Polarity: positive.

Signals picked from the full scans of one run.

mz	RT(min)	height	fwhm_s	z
356.395	14.17	5.4e1	4	-
834.613	14.17	3.2e1	8	-
509.421	14.17	3.2e1	6	-
141.985	14.18	7.4e1	22	-
496.421	14.18	5.0e1	5	-
465.406	14.18	4.9e1	9	-
379.309	14.18	3.3e1	5	-
437.394	14.18	3.0e1	8	-
473.376	14.19	3.0e1	7	-
468.398	14.20	4.9e1	6	-
335.277	14.20	3.8e1	5	-
419.344	14.20	3.6e1	7	-
174.962	14.21	4.1e1	30	-
451.405	14.21	3.6e1	5	-
142.995	14.21	3.3e1	7	-
479.443	14.21	3.0e1	7	-
438.395	14.21	9.3e1	29	-
424.378	14.22	6.3e1	4	-
377.325	14.22	4.4e1	5	-
556.455	14.22	4.3e1	11	-
366.325	14.22	4.1e1	5	-
540.446	14.22	4.0e1	7	-
661.235	14.23	1.1e2	14	1
702.552	14.23	9.6e1	7	-
678.265	14.23	4.4e1	11	-
408.364	14.23	4.2e1	4	-
426.407	14.23	3.4e1	4	-
443.343	14.24	4.3e1	4	-
422.380	14.24	3.7e1	7	-
394.351	14.24	3.4e1	3	-
452.406	14.25	8.2e1	7	-
153.953	14.25	5.2e1	31	-
476.425	14.25	4.8e1	10	-
515.442	14.25	3.4e1	8	-
615.499	14.26	6.1e1	16	-
496.431	14.26	5.7e1	11	-
464.427	14.26	4.5e1	9	-
453.420	14.27	4.4e1	5	-
439.400	14.27	4.4e1	16	-
436.386	14.27	3.4e1	4	-
190.984	14.27	4.0e1	12	-
450.406	14.28	4.8e1	18	-
659.529	14.29	5.2e1	17	-
540.453	14.29	5.0e1	4	-
186.982	14.30	6.0e1	12	-
419.349	14.31	3.8e1	6	-
356.393	14.31	3.8e1	4	-
284.912	14.31	3.7e1	9	-
489.417	14.31	3.2e1	3	-
584.472	14.32	3.7e1	11	-
482.413	14.32	9.4e1	20	1
491.433	14.32	4.0e1	8	-
479.431	14.32	3.7e1	2	-
396.338	14.32	3.6e1	8	-
394.346	14.32	3.4e1	5	-
672.528	14.32	3.2e1	9	-
449.388	14.33	3.2e1	15	-
490.448	14.33	3.0e1	3	-
571.469	14.34	5.3e1	12	-
379.311	14.34	3.8e1	10	-
377.325	14.34	3.7e1	5	-
532.477	14.34	3.4e1	10	-
484.388	14.35	8.5e1	13	-
186.984	14.35	8.0e1	7	-
409.354	14.35	3.1e1	9	-
438.391	14.36	9.5e1	20	-
466.433	14.36	6.1e1	13	-
468.393	14.36	4.9e1	3	-
422.369	14.36	4.6e1	13	-
584.482	14.36	3.7e1	7	1
180.954	14.36	3.6e1	7	-
423.351	14.36	3.5e1	5	-
165.992	14.36	3.4e1	4	-
448.392	14.36	3.1e1	13	-
527.441	14.37	5.6e1	8	-
335.273	14.37	4.6e1	7	-
450.414	14.37	4.4e1	3	-
427.387	14.37	3.6e1	5	-
399.320	14.37	3.1e1	8	-
411.359	14.37	3.1e1	5	-
452.414	14.38	8.2e1	10	-
151.953	14.38	6.7e1	82	-
410.359	14.38	6.4e1	29	-
464.420	14.38	4.9e1	4	-
462.404	14.38	3.6e1	4	-
445.329	14.38	3.6e1	4	-
440.375	14.38	8.3e1	6	-
366.322	14.38	4.5e1	7	-
396.344	14.38	3.8e1	5	-
526.436	14.39	1.2e2	32	-
144.987	14.39	3.0e1	11	-
512.410	14.40	5.0e1	6	-
540.445	14.40	4.6e1	5	-
145.958	14.41	3.9e1	19	-
443.340	14.42	5.8e1	16	-
421.353	14.42	5.0e1	25	-
556.450	14.42	4.4e1	3	-
703.542	14.42	3.9e1	10	-
143.962	14.43	7.9e1	71	-
366.327	14.43	5.1e1	5	-
